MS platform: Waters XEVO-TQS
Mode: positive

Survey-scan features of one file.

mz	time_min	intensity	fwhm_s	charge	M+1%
368.492	1.48	7.1e6	35	-	-
368.364	1.53	7.3e6	28	-	-
159.920	1.53	6.1e6	28	-	-
164.465	1.58	7.2e6	28	-	-
368.300	1.58	7.0e6	16	-	-
201.982	1.58	5.6e6	38	-	-
219.011	1.63	6.3e6	44	-	-
218.755	1.69	6.7e6	47	-	-
219.139	1.69	6.1e6	47	-	-
227.206	1.69	6.0e6	35	-	-
215.298	1.74	6.5e6	32	-	-
215.234	1.79	7.3e6	73	-	-
240.650	1.79	6.3e6	16	-	-
243.147	1.79	6.2e6	32	-	-
247.244	1.79	5.9e6	22	-	-
140.393	1.79	5.8e6	28	-	-
225.925	1.79	5.5e6	25	-	-
160.048	1.79	5.3e6	38	-	-
333.667	1.85	7.3e6	22	-	-
123.683	1.85	7.1e6	70	-	-
218.947	1.85	6.8e6	47	-	-
360.682	1.85	6.7e6	35	-	-
142.250	1.85	6.6e6	47	-	-
359.786	1.85	6.6e6	25	-	-
304.668	1.85	6.6e6	35	-	-
305.180	1.85	6.5e6	22	-	-
163.377	1.85	6.1e6	25	-	-
241.162	1.90	7.2e6	22	-	-
304.988	1.90	6.2e6	22	-	-
240.778	1.90	6.0e6	28	-	-
279.189	1.90	5.4e6	25	-	-
214.594	1.95	6.4e6	25	-	-
243.082	1.95	6.1e6	19	-	-
218.883	1.95	6.0e6	22	-	-
219.267	1.95	5.0e6	25	-	-
225.285	2.00	5.4e6	19	-	-
178.550	2.06	5.9e6	38	-	-
136.936	2.32	7.3e6	13	-	-
137.064	2.32	7.0e6	22	-	-
136.872	2.32	6.6e6	16	-	-
